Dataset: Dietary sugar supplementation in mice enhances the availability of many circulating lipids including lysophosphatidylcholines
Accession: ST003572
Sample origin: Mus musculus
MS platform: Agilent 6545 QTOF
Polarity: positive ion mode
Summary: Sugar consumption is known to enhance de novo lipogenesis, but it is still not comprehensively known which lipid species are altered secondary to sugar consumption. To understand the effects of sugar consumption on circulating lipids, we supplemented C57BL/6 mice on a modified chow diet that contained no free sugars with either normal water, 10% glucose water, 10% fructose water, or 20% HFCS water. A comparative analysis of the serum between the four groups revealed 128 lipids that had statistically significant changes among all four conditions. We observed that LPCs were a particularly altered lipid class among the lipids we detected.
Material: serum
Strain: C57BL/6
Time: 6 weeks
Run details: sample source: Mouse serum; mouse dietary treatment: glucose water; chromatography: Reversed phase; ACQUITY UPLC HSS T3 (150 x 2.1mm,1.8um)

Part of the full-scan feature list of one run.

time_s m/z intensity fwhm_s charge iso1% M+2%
1020 629.6 2.6e3 6 1 43 17
1023 750.5 3.4e3 6 1 53 16
1024 1194.8 3.7e3 4 1 72 -
1024 834.6 4.2e5 2 - - -
1024 282.3 3.8e4 7 1 18 6
1024 768.6 1.5e4 6 1 40 10
1024 280.3 3.7e3 8 1 24 -
1024 338.3 3.3e3 7 1 24 -
1025 772.6 1.6e4 6 1 41 10
1025 758.6 1.3e4 8 1 41 -
1025 806.6 5.4e3 9 - - -
1025 429.4 2.2e3 7 - - -
1025 835.6 3.6e5 2 - - -
1025 810.6 1.7e4 8 1 44 11
1025 256.3 5.4e3 8 1 21 -
1026 732.6 2.1e3 2 - - -
1026 807.6 2.7e3 8 - - -
1027 784.6 3.8e4 8 1 41 10
1027 856.6 8.3e4 6 1 46 9
1028 834.6 1.1e6 5 1 51 14
1028 794.6 1.6e4 6 1 43 11
1028 872.6 2.8e3 9 1 52 -
1028 731.6 8.0e3 6 1 41 11
1028 385.3 1.9e3 4 1 29 -
1031 924.6 3.0e3 10 - - -
1031 734.6 1.9e4 9 - - -
1032 860.6 2.2e3 9 1 52 19
1033 735.6 7.1e3 9 1 23 4
1033 724.5 2.8e3 6 1 47 14
1033 941.6 2.0e3 10 1 53 -
1034 756.6 2.4e3 8 1 53 -
1037 761.6 9.3e4 2 - - -
1040 867.5 3.0e3 10 1 49 -
1040 850.6 6.5e3 9 1 44 14
1040 783.1 4.9e3 7 1 26 -
1040 798.5 4.5e3 9 1 49 22
1041 1542.1 4.2e3 6 1 116 -
1042 760.6 9.4e5 8 1 43 10
1042 782.6 1.0e5 8 1 39 -
1042 1520.2 6.0e3 5 1 89 -
1042 1162.9 3.2e3 6 1 42 -
1042 772.1 2.4e3 7 1 23 -
1042 1162.4 2.1e3 6 1 113 27
1042 771.6 2.1e3 7 - - -
1043 812.6 1.8e3 2 1 15 -
1046 788.6 2.6e3 2 - - -
1047 807.6 2.7e3 7 - - -
1047 808.1 2.4e3 6 1 26 -
1047 1570.2 1.9e3 6 1 98 -
1048 900.6 2.1e3 9 1 54 16
1048 848.6 2.5e3 5 1 49 -
1048 833.1 1.8e3 5 1 30 -
1049 832.6 4.7e4 4 1 43 -
1050 810.6 5.5e5 8 1 51 11
1051 788.6 6.8e3 6 - - -
1051 1482.9 5.3e3 6 1 80 -
1052 836.6 1.3e4 7 1 48 11
1052 1504.9 3.8e3 7 1 73 -
1053 445.4 2.3e3 6 1 29 -
1054 1456.9 2.8e3 5 1 79 -
1054 1478.9 2.1e3 6 1 85 -
1055 788.6 1.4e4 3 - - -
1058 750.6 4.3e3 3 1 49 17
1059 788.6 5.8e4 3 - - -
1059 728.6 3.0e3 6 1 52 -
1059 750.6 4.8e3 3 1 44 15
1060 786.6 6.3e5 8 1 49 -
1060 789.6 8.2e3 8 1 15 -
1060 1572.2 2.1e3 6 1 99 -
1060 1201.9 1.9e3 6 1 47 -
1061 809.6 3.5e4 9 - - -
1061 809.1 4.1e3 8 1 23 -
1062 1594.2 1.8e3 6 1 113 -
1062 808.6 8.2e4 9 - - -
1062 876.6 6.4e3 11 1 44 15
1063 824.6 4.0e3 10 1 49 20
1063 893.6 3.4e3 14 1 49 20
1067 768.6 2.9e3 7 1 45 17
1071 605.3 1.3e5 4 1 27 4
1077 836.6 2.9e3 9 1 47 -
1079 812.6 4.4e4 8 1 42 9
1080 834.6 9.5e3 10 1 49 -
1081 764.6 2.2e3 10 1 55 -
1084 776.6 1.1e4 5 1 47 -
1084 798.5 4.7e3 6 1 42 -
1084 760.6 2.2e3 13 - - -
1084 650.6 2.0e3 5 1 50 15
1094 800.6 3.4e3 6 1 48 15
1094 778.6 8.1e3 5 1 49 15
1100 559.5 2.6e3 9 1 39 -
1101 537.5 4.1e3 9 1 39 -
1102 624.6 6.2e3 8 1 40 10
1102 638.7 2.8e3 8 - - -
1104 752.6 4.1e3 6 1 48 14
1104 774.5 2.1e3 6 1 53 17
1109 788.6 1.5e4 2 - - -
1112 514.4 1.9e3 6 1 44 -
1113 788.6 6.8e4 3 - - -
1113 811.6 6.6e3 7 1 33 8
1114 788.6 7.3e4 4 1 38 8
